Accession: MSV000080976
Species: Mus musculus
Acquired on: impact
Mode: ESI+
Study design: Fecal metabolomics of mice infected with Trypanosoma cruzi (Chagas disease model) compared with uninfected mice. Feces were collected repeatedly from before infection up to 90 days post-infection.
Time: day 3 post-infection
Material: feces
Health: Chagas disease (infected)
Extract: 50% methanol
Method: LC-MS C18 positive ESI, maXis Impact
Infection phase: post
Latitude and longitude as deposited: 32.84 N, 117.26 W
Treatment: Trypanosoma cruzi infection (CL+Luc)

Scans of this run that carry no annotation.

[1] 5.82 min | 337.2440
m/z | Rel. Int.
---: | ---:
105.0768 | 0.23
121.1035 | 0.17
131.0878 | 0.13
135.1230 | 0.12
145.1036 | 0.16
151.0796 | 0.12
161.1384 | 0.19
165.0157 | 0.14
187.1556 | 0.19
228.0504 | 0.28
283.0634 | 0.24
319.2155 | 0.13
321.2607 | 0.20
335.2216 | 1.00

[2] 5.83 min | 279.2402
m/z | Rel. Int.
---: | ---:
79.0593 | 0.14
81.0750 | 0.55
91.0585 | 0.15
93.0748 | 0.37
95.0906 | 0.83
105.0751 | 0.32
107.0897 | 0.42
109.1049 | 0.32
119.0897 | 0.22
121.1056 | 0.25
130.0519 | 0.14
131.0891 | 0.31
133.1058 | 0.26
135.1204 | 0.29
143.0596 | 0.24
144.0649 | 0.14
145.1044 | 0.18
147.1209 | 0.32
161.1329 | 0.17
170.0824 | 0.28
177.0891 | 0.26
178.0985 | 0.13
184.0938 | 0.19
193.1009 | 0.14
197.1037 | 0.21
198.1161 | 0.18
203.0647 | 0.14
204.1152 | 0.21
207.0556 | 0.26
207.1238 | 0.16
217.0824 | 0.24
225.1359 | 1.00
231.0941 | 0.19
234.1410 | 0.13
267.1329 | 0.16
271.1223 | 0.25

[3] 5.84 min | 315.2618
m/z | Rel. Int.
---: | ---:
67.0608 | 0.18
79.0600 | 0.21
81.0753 | 0.77
83.0908 | 0.17
91.0585 | 0.14
93.0749 | 0.33
95.0902 | 1.00
96.0939 | 0.11
97.0688 | 0.14
97.1046 | 0.11
105.0754 | 0.18
107.0898 | 0.40
109.1049 | 0.80
119.0905 | 0.17
121.1054 | 0.57
123.1206 | 0.31
131.0903 | 0.26
133.1060 | 0.28
135.0848 | 0.11
135.1206 | 0.44
137.1382 | 0.13
145.1064 | 0.22
147.1212 | 0.34
149.0993 | 0.11
149.1365 | 0.12
151.1161 | 0.10
155.1112 | 0.12
159.1199 | 0.19
161.1366 | 0.25
163.1519 | 0.14
173.1345 | 0.22
175.1516 | 0.10
243.2142 | 0.18
261.2232 | 0.22
279.2347 | 0.33
281.2297 | 0.11

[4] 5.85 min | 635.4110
m/z | Rel. Int.
---: | ---:
563.3768 | 1.00
564.3812 | 0.33
565.3814 | 0.05

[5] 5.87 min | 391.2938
m/z | Rel. Int.
---: | ---:
105.0745 | 0.06
107.0899 | 0.10
109.1061 | 0.07
119.0894 | 0.08
121.1053 | 0.09
131.0895 | 0.07
133.1044 | 0.10
135.1213 | 0.06
145.1050 | 0.54
146.1077 | 0.08
147.1209 | 0.16
149.1361 | 0.22
157.1052 | 0.07
159.1200 | 0.11
161.1361 | 0.11
163.1512 | 0.07
173.1361 | 0.07
185.1357 | 0.07
187.1522 | 0.07
199.1513 | 0.24
200.1554 | 0.05
201.1665 | 0.17
213.1669 | 0.18
215.1826 | 0.19
227.1466 | 0.07
227.1822 | 0.10
241.1978 | 0.05
245.1564 | 0.08
309.2600 | 1.00
310.2627 | 0.25
319.2437 | 0.09
337.2542 | 0.23
338.2565 | 0.06
355.2649 | 0.54
356.2686 | 0.12
373.2760 | 0.08

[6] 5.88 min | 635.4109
m/z | Rel. Int.
---: | ---:
563.3772 | 1.00
564.3804 | 0.33
565.3834 | 0.06

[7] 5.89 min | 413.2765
m/z | Rel. Int.
---: | ---:
81.0745 | 0.17
93.0749 | 0.16
95.0900 | 0.28
105.0743 | 0.21
107.0909 | 0.36
109.1065 | 0.41
119.0887 | 0.33
121.1044 | 0.30
133.1053 | 0.29
135.1212 | 0.37
145.1065 | 0.38
147.1209 | 0.60
149.1360 | 0.30
159.1182 | 0.31
161.1379 | 0.29
163.1517 | 0.17
173.1354 | 0.24
187.1489 | 0.17
189.1681 | 0.20
199.1528 | 0.33
201.1628 | 0.28
213.1675 | 0.23
215.1823 | 0.32
261.1870 | 0.19
309.2621 | 0.24
338.2602 | 0.16
355.2644 | 0.51
356.2714 | 0.22
357.2805 | 1.00
392.2460 | 0.31
392.7532 | 0.49
393.2516 | 0.15
401.2553 | 0.19
401.7573 | 0.35
411.2233 | 0.60
411.2782 | 0.18

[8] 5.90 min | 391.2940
m/z | Rel. Int.
---: | ---:
95.0904 | 0.06
105.0740 | 0.10
107.0900 | 0.12
109.1054 | 0.09
119.0893 | 0.08
121.1056 | 0.09
131.0888 | 0.07
133.1054 | 0.14
135.1209 | 0.07
145.1051 | 0.63
146.1086 | 0.07
147.1209 | 0.20
149.1365 | 0.26
157.1053 | 0.06
159.1208 | 0.17
161.1359 | 0.12
171.1199 | 0.07
173.1353 | 0.07
185.1364 | 0.09
187.1512 | 0.09
199.1511 | 0.25
201.1668 | 0.19
213.1672 | 0.20
215.1822 | 0.23
227.1461 | 0.07
227.1816 | 0.12
245.1568 | 0.10
309.2599 | 1.00
310.2634 | 0.24
319.2446 | 0.10
327.2706 | 0.06
337.2545 | 0.23
338.2576 | 0.06
355.2653 | 0.52
356.2686 | 0.15
373.2757 | 0.06

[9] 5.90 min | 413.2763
m/z | Rel. Int.
---: | ---:
81.0735 | 0.31
93.0730 | 0.25
95.0916 | 0.47
107.0894 | 0.27
109.1063 | 0.31
119.0900 | 0.35
121.1054 | 0.44
123.1202 | 0.26
131.0886 | 0.26
133.1052 | 0.41
135.1203 | 0.68
145.1060 | 0.49
147.1209 | 1.00
149.1369 | 0.40
159.1214 | 0.67
161.1383 | 0.39
163.1529 | 0.33
173.1362 | 0.33
189.1685 | 0.30
199.1510 | 0.27
201.1683 | 0.34
213.1664 | 0.33
215.1815 | 0.55
255.2101 | 0.30
309.2590 | 0.40
335.1892 | 0.24
355.2654 | 0.77
356.2699 | 0.37
357.2795 | 0.77
392.2511 | 0.33
392.7531 | 0.85
395.3251 | 0.28
397.3147 | 0.25
401.2595 | 0.43
401.7569 | 0.50
411.2182 | 0.56

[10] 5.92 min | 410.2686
m/z | Rel. Int.
---: | ---:
95.0902 | 0.13
109.1060 | 0.11
119.0905 | 0.07
121.1048 | 0.06
133.1060 | 0.07
135.1202 | 0.13
145.1054 | 0.30
147.1196 | 0.17
149.1366 | 0.18
157.1034 | 0.07
159.1205 | 0.18
161.1361 | 0.11
163.1520 | 0.06
171.1200 | 0.08
173.1377 | 0.08
187.1492 | 0.08
199.1503 | 0.15
201.1656 | 0.13
213.1669 | 0.15
215.1834 | 0.14
227.1488 | 0.06
227.1805 | 0.06
245.1609 | 0.08
253.1946 | 0.07
259.1716 | 0.07
261.1872 | 0.07
309.2606 | 1.00
310.2637 | 0.16
319.2450 | 0.08
337.2549 | 0.21
355.2668 | 0.86
356.2682 | 0.18
357.2765 | 0.07
373.2747 | 0.20
392.2520 | 0.09
401.2550 | 0.11

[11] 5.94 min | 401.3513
m/z | Rel. Int.
---: | ---:
81.0743 | 0.23
93.0738 | 0.12
95.0902 | 0.23
107.0894 | 0.25
109.1049 | 0.31
119.0883 | 0.30
121.1049 | 0.24
123.1205 | 0.17
127.1164 | 0.29
133.1048 | 0.34
135.1208 | 0.48
145.1039 | 0.29
147.1208 | 0.67
149.1359 | 0.31
159.1198 | 0.31
161.1358 | 0.59
163.1532 | 0.25
173.1384 | 0.16
175.1508 | 0.33
177.1663 | 0.20
187.1511 | 0.27
189.1680 | 0.26
201.1659 | 0.38
203.1827 | 0.28
215.1817 | 0.36
229.1976 | 0.23
241.1976 | 0.15
243.2154 | 0.25
255.2129 | 0.19
297.2590 | 0.14
353.2021 | 0.14
355.3368 | 0.13
365.3203 | 0.49
383.3317 | 1.00
384.3315 | 0.28
399.2483 | 0.14

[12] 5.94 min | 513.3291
m/z | Rel. Int.
---: | ---:
109.0697 | 0.02
135.1218 | 0.04
149.1359 | 0.03
162.1156 | 0.12
203.0228 | 0.03
221.1348 | 0.06
249.1230 | 0.03
342.1762 | 0.03
343.1938 | 0.06
349.2307 | 0.02
365.1741 | 0.02
367.2162 | 0.02
413.2360 | 0.04
427.2488 | 0.05
428.2488 | 0.04
429.2365 | 0.03
431.2481 | 0.07
445.2295 | 0.08
446.2347 | 0.04
447.2485 | 0.10
449.2570 | 0.06
463.2379 | 0.03
465.2501 | 0.18
466.2580 | 0.03
467.2662 | 0.04
493.2866 | 0.02
495.2698 | 0.03
495.3083 | 0.07
496.3142 | 0.02
497.3304 | 0.03
511.2018 | 0.03
511.3040 | 1.00

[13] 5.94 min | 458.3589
m/z | Rel. Int.
---: | ---:
85.0324 | 1.00
95.0885 | 0.31
109.1064 | 0.23
121.1062 | 0.34
123.1219 | 0.17
125.1014 | 0.13
133.1043 | 0.20
144.1069 | 0.43
147.1205 | 0.19
149.1013 | 0.35
149.1366 | 0.12
157.1070 | 0.12
159.1210 | 0.16
161.1379 | 0.16
165.0955 | 0.31
171.1203 | 0.13
177.1696 | 0.15
187.1546 | 0.20
191.1083 | 0.13
197.1360 | 0.12
199.1533 | 0.18
233.2290 | 0.15
251.2418 | 0.22
279.2357 | 0.18
315.2568 | 0.57
316.2596 | 0.24
353.2693 | 0.24
367.2174 | 0.16
368.2214 | 0.23
399.2737 | 0.15
413.2688 | 0.13
414.2705 | 0.68
415.2750 | 0.30
445.2279 | 0.15
447.2384 | 0.14
456.2256 | 0.13

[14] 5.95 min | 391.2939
m/z | Rel. Int.
---: | ---:
105.0746 | 0.15
107.0906 | 0.20
109.1052 | 0.12
119.0900 | 0.21
121.1053 | 0.11
133.1048 | 0.19
145.1051 | 0.94
147.1208 | 0.79
149.1364 | 0.25
157.1053 | 0.16
159.1207 | 0.29
161.1362 | 0.27
171.1194 | 0.11
173.1372 | 0.14
185.1359 | 0.16
187.1511 | 0.14
197.1354 | 0.13
199.1512 | 0.46
201.1662 | 0.28
211.1516 | 0.17
213.1665 | 0.33
215.1825 | 0.25
227.1826 | 0.12
229.1619 | 0.14
245.1562 | 0.11
307.2454 | 0.21
309.2601 | 1.00
310.2628 | 0.22
325.2552 | 0.74
326.2577 | 0.17
335.2398 | 0.18
337.2552 | 0.21
353.2497 | 0.18
355.2651 | 0.51
356.2694 | 0.13
371.2578 | 0.17

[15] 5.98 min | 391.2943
m/z | Rel. Int.
---: | ---:
95.0904 | 0.12
105.0738 | 0.17
107.0892 | 0.17
109.1053 | 0.14
119.0898 | 0.27
121.1050 | 0.18
131.0896 | 0.15
133.1057 | 0.23
145.1054 | 0.83
147.1211 | 0.69
149.1367 | 0.29
157.1053 | 0.14
159.1206 | 0.29
161.1375 | 0.22
171.1217 | 0.13
173.1352 | 0.12
187.1529 | 0.16
197.1372 | 0.11
199.1514 | 0.40
201.1678 | 0.27
213.1680 | 0.43
215.1831 | 0.22
227.1838 | 0.14
245.1570 | 0.14
307.2449 | 0.21
309.2604 | 1.00
310.2628 | 0.28
319.2440 | 0.12
325.2546 | 0.60
326.2603 | 0.11
335.2396 | 0.13
337.2557 | 0.28
353.2502 | 0.21
355.2651 | 0.52
356.2677 | 0.15
371.2629 | 0.13

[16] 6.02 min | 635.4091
m/z | Rel. Int.
---: | ---:
85.0322 | 0.05
91.0594 | 0.04
107.0898 | 0.02
119.0912 | 0.05
121.1041 | 0.05
129.0735 | 0.03
130.0554 | 0.18
131.0895 | 0.03
135.0836 | 0.02
135.1234 | 0.02
143.0897 | 0.03
144.1052 | 0.10
145.1047 | 0.05
147.1235 | 0.04
149.1352 | 0.03
157.0531 | 0.02
157.1045 | 0.03
159.1208 | 0.02
161.1363 | 0.03
171.1218 | 0.04
183.0712 | 0.03
185.1370 | 0.03
199.1485 | 0.02
337.2444 | 0.03
411.2553 | 0.09
412.2598 | 0.03
470.3278 | 0.02
504.3132 | 0.03
536.2362 | 0.03
537.2295 | 0.03
561.3623 | 0.06
562.3716 | 0.03
563.3786 | 0.44
564.3809 | 0.09
565.3778 | 0.04
633.3602 | 1.00

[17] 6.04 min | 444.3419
m/z | Rel. Int.
---: | ---:
81.0742 | 0.07
85.0335 | 1.00
93.0741 | 0.09
95.0916 | 0.14
107.0897 | 0.11
109.1055 | 0.13
121.1064 | 0.11
123.1211 | 0.13
125.1015 | 0.08
133.1056 | 0.09
135.1211 | 0.13
139.1157 | 0.08
144.1068 | 0.18
145.1064 | 0.12
147.1204 | 0.17
149.1007 | 0.11
149.1343 | 0.13
151.0791 | 0.57
153.1324 | 0.09
159.1205 | 0.09
161.1354 | 0.07
163.1507 | 0.09
173.1353 | 0.12
175.1105 | 0.07
191.1100 | 0.36
205.1268 | 0.07
205.1977 | 0.24
215.1832 | 0.08
223.2089 | 0.18
251.2070 | 0.08
287.2242 | 0.51
288.2277 | 0.10
301.2429 | 0.07
325.2384 | 0.19
326.2381 | 0.07
353.2330 | 0.13

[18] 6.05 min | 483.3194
m/z | Rel. Int.
---: | ---:
81.0743 | 0.22
93.0739 | 0.39
95.0900 | 0.30
121.1057 | 0.42
133.1048 | 0.22
135.0845 | 0.22
135.1216 | 0.38
147.1235 | 0.22
149.0991 | 0.78
159.1195 | 0.39
163.1537 | 0.19
171.1217 | 0.27
175.1109 | 0.23
177.1674 | 0.23
189.1307 | 0.43
199.9873 | 0.21
206.1063 | 0.24
213.1609 | 0.19
254.2055 | 0.20
279.2320 | 0.22
333.2394 | 0.65
334.2501 | 0.35
377.1519 | 0.25
409.3535 | 0.62
411.3231 | 0.19
443.1943 | 0.20
446.2279 | 0.30
460.2067 | 0.71
462.3397 | 0.24
463.3435 | 0.31
465.2886 | 0.22
467.2097 | 0.56
468.2050 | 0.20
478.2188 | 1.00
479.2187 | 0.31
481.2945 | 0.85

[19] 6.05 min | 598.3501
m/z | Rel. Int.
---: | ---:
95.0897 | 0.02
107.0888 | 0.02
119.0895 | 0.02
126.0251 | 0.03
146.0637 | 0.35
147.0651 | 0.04
159.1202 | 0.04
162.0589 | 1.00
162.1158 | 0.05
163.0625 | 0.09
190.0532 | 0.63
191.0574 | 0.08
208.0635 | 0.92
209.0668 | 0.09
213.1674 | 0.02
245.1563 | 0.04
247.1715 | 0.02
259.1776 | 0.03
273.1862 | 0.02
297.1268 | 0.16
298.1294 | 0.03
299.1418 | 0.03
311.1411 | 0.14
312.1446 | 0.03
319.2412 | 0.04
337.2543 | 0.08
338.2578 | 0.04
355.2648 | 0.74
356.2697 | 0.18
357.2753 | 0.03
373.2754 | 0.03
462.2670 | 0.07
463.2765 | 0.03
549.3052 | 0.03
595.3623 | 0.03
596.2729 | 0.02

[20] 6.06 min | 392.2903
m/z | Rel. Int.
---: | ---:
79.0604 | 0.08
81.0755 | 0.07
85.0331 | 1.00
86.0385 | 0.09
93.0749 | 0.08
95.0893 | 0.07
105.0750 | 0.17
107.0905 | 0.11
109.1052 | 0.13
119.0907 | 0.12
121.1057 | 0.15
131.0899 | 0.07
133.1053 | 0.16
144.1060 | 0.23
145.1058 | 0.28
146.1099 | 0.09
147.1197 | 0.23
149.0982 | 0.07
149.1364 | 0.07
159.1203 | 0.10
161.1390 | 0.10
173.1357 | 0.08
175.1537 | 0.07
183.0695 | 0.11
185.1351 | 0.08
199.1516 | 0.12
201.1680 | 0.11
203.1835 | 0.09
213.1660 | 0.12
215.1837 | 0.12
231.1777 | 0.07
309.2609 | 0.29
310.2669 | 0.08
333.2079 | 0.18
337.2570 | 0.09
355.2639 | 0.20

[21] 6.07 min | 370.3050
m/z | Rel. Int.
---: | ---:
85.0332 | 1.00
93.0771 | 0.06
95.0909 | 0.12
105.0741 | 0.08
107.0894 | 0.07
109.1051 | 0.09
119.0904 | 0.06
121.1046 | 0.07
135.1210 | 0.13
144.1050 | 0.12
147.1190 | 0.14
149.1369 | 0.06
159.1236 | 0.11
185.1363 | 0.09
191.1831 | 0.12
193.0561 | 0.10
199.1528 | 0.11
227.1839 | 0.05
245.1569 | 0.06
248.0249 | 0.08
266.0383 | 0.14
268.2669 | 0.10
311.2220 | 0.11
337.2548 | 0.09
350.3098 | 0.13
351.3087 | 0.10
355.2636 | 0.16
356.2703 | 0.07
368.2499 | 0.09

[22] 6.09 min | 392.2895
m/z | Rel. Int.
---: | ---:
81.0752 | 0.05
85.0337 | 1.00
91.0574 | 0.06
93.0731 | 0.08
95.0912 | 0.12
105.0747 | 0.16
107.0895 | 0.09
109.1067 | 0.11
119.0891 | 0.15
123.1217 | 0.06
129.0811 | 0.05
131.0914 | 0.08
133.0694 | 0.15
133.1045 | 0.20
137.1370 | 0.05
144.1054 | 0.15
145.1046 | 0.18
147.0836 | 0.07
147.1214 | 0.15
149.1372 | 0.10
157.1039 | 0.07
159.1219 | 0.06
161.1377 | 0.06
175.1139 | 0.07
183.0689 | 0.09
189.1657 | 0.06
199.1541 | 0.09
200.1575 | 0.05
203.1798 | 0.14
213.1700 | 0.08
215.1831 | 0.13
227.1812 | 0.06
309.2619 | 0.15
333.2086 | 0.21
355.2629 | 0.09
356.2745 | 0.06

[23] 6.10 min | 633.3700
m/z | Rel. Int.
---: | ---:
85.0337 | 1.00
91.0601 | 0.13
93.0739 | 0.14
95.0901 | 0.18
105.0742 | 0.29
109.1059 | 0.14
117.0739 | 0.14
119.0893 | 0.22
121.1057 | 0.18
122.0322 | 0.44
130.0541 | 0.17
130.0902 | 0.84
131.0778 | 0.12
131.0909 | 0.21
133.1057 | 0.17
135.1217 | 0.12
143.0875 | 0.18
144.1062 | 0.64
145.1048 | 0.25
148.0981 | 0.16
157.0532 | 0.15
157.1042 | 0.23
159.1230 | 0.13
161.1370 | 0.13
164.0411 | 0.34
183.0682 | 0.15
185.1358 | 0.14
274.1126 | 0.26
411.2564 | 0.58
412.2557 | 0.18
456.3118 | 0.34
472.3418 | 0.25
504.3161 | 0.21
536.2323 | 0.15
563.3769 | 0.77
564.3779 | 0.20

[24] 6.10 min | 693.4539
m/z | Rel. Int.
---: | ---:
131.0752 | 0.07
621.4196 | 1.00
622.4237 | 0.32
623.4214 | 0.07

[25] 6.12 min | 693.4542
m/z | Rel. Int.
---: | ---:
131.0750 | 0.05
621.4188 | 1.00
622.4219 | 0.28
623.4257 | 0.05

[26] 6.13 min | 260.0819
m/z | Rel. Int.
---: | ---:
130.0679 | 0.03
131.0896 | 0.02
158.0675 | 0.05
159.0722 | 0.04
174.0414 | 0.03
175.0492 | 0.04
184.0843 | 0.04
185.0539 | 0.02
195.0686 | 0.03
200.0763 | 0.12
202.0370 | 0.05
203.0440 | 0.18
204.0487 | 0.03
216.0502 | 0.14
228.0486 | 0.07
229.0544 | 0.03
230.0306 | 0.10
231.0385 | 0.04
245.0533 | 1.00
246.0548 | 0.11
258.2808 | 0.02

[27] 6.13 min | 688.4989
m/z | Rel. Int.
---: | ---:
103.0804 | 0.14
117.0959 | 0.09
131.0743 | 1.00
132.0781 | 0.06
175.1371 | 0.09
189.1161 | 0.10
233.1805 | 0.03
247.1558 | 0.04
621.4208 | 0.33
622.4237 | 0.02
671.4559 | 0.02

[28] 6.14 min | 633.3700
m/z | Rel. Int.
---: | ---:
85.0334 | 0.77
91.0590 | 0.14
117.0727 | 0.17
117.0956 | 0.21
119.0888 | 0.13
121.1058 | 0.17
122.0307 | 0.13
129.0734 | 0.17
130.0899 | 0.57
131.0896 | 0.26
133.1053 | 0.17
144.1059 | 0.42
151.0775 | 0.19
159.1217 | 0.16
164.0416 | 0.22
166.0903 | 0.18
175.1336 | 0.15
183.0705 | 0.19
201.1650 | 0.17
203.1209 | 0.14
227.1580 | 0.13
243.1503 | 0.15
261.1415 | 0.16
274.1145 | 0.30
299.2604 | 0.13
374.2259 | 0.50
411.2545 | 0.27
412.2573 | 0.19
456.3112 | 0.29
505.3231 | 0.16
536.2329 | 0.31
563.3773 | 1.00
564.3816 | 0.18
595.2717 | 0.14
630.3958 | 0.14
631.3946 | 0.33

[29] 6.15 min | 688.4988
m/z | Rel. Int.
---: | ---:
99.0855 | 0.02
103.0798 | 0.14
117.0949 | 0.13
131.0747 | 1.00
132.0779 | 0.10
175.1371 | 0.06
189.1155 | 0.14
233.1765 | 0.03
247.1559 | 0.07
305.1964 | 0.03
379.2460 | 0.02
621.4208 | 0.51
622.4224 | 0.03
688.4892 | 0.03

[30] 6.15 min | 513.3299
m/z | Rel. Int.
---: | ---:
95.0925 | 0.04
143.0876 | 0.03
145.1057 | 0.02
158.1025 | 0.08
162.0615 | 0.07
184.0784 | 0.02
271.1832 | 0.08
275.2029 | 0.05
307.2328 | 0.02
319.1787 | 0.02
357.2813 | 0.03
391.1156 | 0.06
413.2348 | 0.03
415.2850 | 0.07
427.2370 | 0.03
431.2486 | 0.05
449.2593 | 0.10
465.2606 | 0.03
467.2687 | 0.09
476.3013 | 0.12
476.7933 | 0.05
493.2905 | 0.04
494.3660 | 0.02
495.3130 | 0.07
497.3068 | 0.03
510.2928 | 0.03
511.3045 | 1.00

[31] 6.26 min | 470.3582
m/z | Rel. Int.
---: | ---:
81.0758 | 0.12
85.0337 | 1.00
93.0747 | 0.09
95.0909 | 0.12
105.0755 | 0.14
107.0890 | 0.16
109.1055 | 0.11
111.0832 | 0.08
119.0914 | 0.08
121.1067 | 0.35
123.1196 | 0.13
133.1049 | 0.13
135.1216 | 0.40
137.1358 | 0.09
139.1129 | 0.10
144.1058 | 0.42
145.1074 | 0.09
147.1206 | 0.16
149.0998 | 0.09
149.1360 | 0.20
159.1181 | 0.10
161.1384 | 0.21
163.1150 | 0.10
165.0985 | 0.09
179.1480 | 0.11
259.2092 | 0.10
277.2202 | 0.73
278.2207 | 0.14
357.2827 | 0.10
361.2397 | 0.12
379.2474 | 0.17
380.2510 | 0.15
431.2528 | 0.13
447.2463 | 0.14
449.2561 | 0.16
468.2841 | 0.15

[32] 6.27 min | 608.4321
m/z | Rel. Int.
---: | ---:
107.0904 | 0.03
135.1204 | 0.04
147.1198 | 0.06
149.1376 | 0.05
161.1375 | 0.05
165.0952 | 0.37
166.0959 | 0.04
195.1409 | 0.05
214.0509 | 0.05
215.1869 | 0.04
221.1608 | 0.03
247.1671 | 0.05
249.1878 | 0.05
275.2030 | 0.05
279.2381 | 0.03
301.1588 | 0.04
357.2808 | 1.00
358.2849 | 0.35
359.2900 | 0.03
394.2697 | 0.04
403.2643 | 0.03
411.2708 | 0.04
411.7683 | 0.04
413.2382 | 0.04
429.2330 | 0.04
431.2481 | 0.10
432.2521 | 0.03
447.2441 | 0.25
448.2486 | 0.06
449.2593 | 0.42
450.2648 | 0.14
465.2533 | 0.05
467.2682 | 0.12
468.2726 | 0.07
605.3245 | 0.05
605.3710 | 0.04

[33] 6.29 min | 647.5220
m/z | Rel. Int.
---: | ---:
95.0913 | 0.03
109.1053 | 0.06
121.1058 | 0.04
123.1211 | 0.06
135.1201 | 0.03
137.1363 | 0.04
151.1158 | 0.03
161.1375 | 0.03
175.1530 | 0.02
179.1469 | 0.02
209.1568 | 0.03
243.2135 | 0.05
261.2245 | 0.19
262.2267 | 0.05
279.2343 | 1.00
280.2382 | 0.18
297.2451 | 0.25
298.2482 | 0.06
333.2638 | 0.02
357.2812 | 0.06
449.2553 | 0.03
645.4306 | 0.02

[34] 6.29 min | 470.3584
m/z | Rel. Int.
---: | ---:
85.0340 | 1.00
93.0721 | 0.13
97.0691 | 0.13
105.0743 | 0.18
109.1059 | 0.33
121.1057 | 0.46
123.1177 | 0.19
133.1080 | 0.12
135.1196 | 0.49
144.1066 | 0.31
145.1053 | 0.18
147.1207 | 0.37
149.0994 | 0.15
151.1154 | 0.17
153.1332 | 0.18
161.1354 | 0.33
163.1518 | 0.16
165.0959 | 0.40
189.1620 | 0.14
199.1547 | 0.13
213.1311 | 0.14
235.1724 | 0.14
259.2092 | 0.21
277.2206 | 0.45
278.2246 | 0.16
357.2806 | 0.21
361.2378 | 0.23
379.2498 | 0.33
397.3135 | 0.19
413.2429 | 0.13
431.2504 | 0.19
447.2438 | 0.21
449.2607 | 0.48
450.2637 | 0.13
467.2715 | 0.14
468.2827 | 0.23

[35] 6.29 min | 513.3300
m/z | Rel. Int.
---: | ---:
72.0852 | 0.03
95.0927 | 0.02
107.0897 | 0.05
109.1048 | 0.03
118.0895 | 0.05
124.0448 | 0.08
133.1050 | 0.02
135.1206 | 0.04
147.1198 | 0.06
161.1365 | 0.03
162.1167 | 0.03
184.0767 | 0.04
203.1461 | 0.04
275.1996 | 0.03
355.2657 | 0.03
357.2810 | 0.07
371.2136 | 0.03
391.1087 | 0.04
409.1718 | 0.03
413.2366 | 0.04
413.3378 | 0.03
415.2813 | 0.08
416.2905 | 0.04
431.2482 | 0.10
447.2406 | 0.05
449.2574 | 0.13
460.2150 | 0.04
467.2683 | 0.07
471.2718 | 0.03
493.2955 | 0.05
495.3077 | 0.05
496.3148 | 0.03
510.2919 | 0.05
510.3429 | 0.02
511.2243 | 0.03
511.3058 | 1.00

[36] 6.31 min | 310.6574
m/z | Rel. Int.
---: | ---:
105.0740 | 0.18
107.0894 | 0.07
109.1055 | 0.08
119.0902 | 0.08
123.0489 | 0.18
131.0891 | 0.08
133.1045 | 0.09
145.1055 | 0.11
146.1108 | 0.05
147.1197 | 0.13
159.1229 | 0.10
161.1357 | 0.08
173.1360 | 0.05
184.0107 | 0.08
185.1353 | 0.06
186.0257 | 0.15
199.1521 | 0.08
202.0192 | 0.11
204.0377 | 0.16
213.1668 | 0.09
220.0323 | 0.23
221.0387 | 0.05
222.0463 | 0.21
227.1802 | 0.06
230.0152 | 0.18
238.0423 | 0.30
239.1807 | 0.09
240.0577 | 0.28
247.1709 | 0.07
248.0262 | 0.53
249.0300 | 0.09
254.2057 | 0.06
256.0517 | 0.05
266.0349 | 1.00
267.0374 | 0.10
284.0485 | 0.20

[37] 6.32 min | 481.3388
m/z | Rel. Int.
---: | ---:
109.1067 | 0.06
121.1073 | 0.05
123.1209 | 0.05
135.0858 | 0.04
135.1208 | 0.06
145.1046 | 0.05
147.1186 | 0.04
149.0995 | 0.16
151.0810 | 0.04
179.0972 | 0.04
184.0796 | 0.05
191.1066 | 0.07
192.1110 | 0.04
266.0338 | 0.04
306.2823 | 1.00
307.2860 | 0.37
315.2298 | 0.04
357.2810 | 0.05
362.2052 | 0.04
397.2817 | 0.05
398.2707 | 0.05
413.2398 | 0.04
432.2430 | 0.05
437.2657 | 0.23
438.2698 | 0.05
441.3436 | 0.04
450.2671 | 0.10
465.2633 | 0.04
479.2849 | 0.15

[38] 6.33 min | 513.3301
m/z | Rel. Int.
---: | ---:
95.0919 | 0.02
109.0702 | 0.02
109.1056 | 0.02
118.0898 | 0.04
124.0422 | 0.05
133.1022 | 0.03
151.0795 | 0.02
159.1205 | 0.02
161.1389 | 0.03
165.0953 | 0.02
209.1229 | 0.02
243.1027 | 0.06
340.2652 | 0.02
355.2604 | 0.04
357.2828 | 0.05
371.1854 | 0.07
372.1882 | 0.02
373.2329 | 0.02
411.2363 | 0.02
413.2398 | 0.03
415.2809 | 0.06
416.2867 | 0.03
431.2477 | 0.07
433.3015 | 0.04
447.2445 | 0.05
449.2569 | 0.12
467.2707 | 0.09
493.2985 | 0.03
495.2997 | 0.04
510.2963 | 0.06
511.2202 | 0.07
511.3037 | 1.00

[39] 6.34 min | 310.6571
m/z | Rel. Int.
---: | ---:
105.0738 | 0.08
107.0900 | 0.08
119.0913 | 0.06
121.1051 | 0.06
123.0494 | 0.11
131.0890 | 0.06
133.1057 | 0.08
135.1200 | 0.04
143.0883 | 0.07
145.1053 | 0.16
147.1195 | 0.08
157.1044 | 0.04
159.1191 | 0.11
161.1341 | 0.06
171.1191 | 0.06
183.1218 | 0.05
184.0104 | 0.08
186.0267 | 0.14
199.1500 | 0.08
202.0196 | 0.19
204.0370 | 0.16
213.1695 | 0.08
220.0321 | 0.27
222.0480 | 0.19
223.0500 | 0.05
227.1804 | 0.07
230.0164 | 0.21
238.0407 | 0.38
239.0410 | 0.05
239.1804 | 0.07
240.0574 | 0.30
248.0258 | 0.57
254.2044 | 0.06
266.0359 | 1.00
267.0399 | 0.16
284.0458 | 0.18

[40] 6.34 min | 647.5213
m/z | Rel. Int.
---: | ---:
81.0753 | 0.03
95.0902 | 0.05
107.0904 | 0.03
109.1054 | 0.07
121.1051 | 0.05
123.1216 | 0.04
131.0910 | 0.02
133.1067 | 0.04
135.1229 | 0.04
137.1372 | 0.03
147.1189 | 0.02
151.1535 | 0.02
161.1379 | 0.05
173.1348 | 0.02
177.1671 | 0.02
179.1468 | 0.03
223.1729 | 0.04
243.2135 | 0.06
244.2173 | 0.03
251.2452 | 0.02
261.2246 | 0.20
262.2276 | 0.05
279.2349 | 1.00
280.2387 | 0.23
281.2388 | 0.03
297.2451 | 0.28
298.2503 | 0.07
315.2552 | 0.03
357.2840 | 0.02
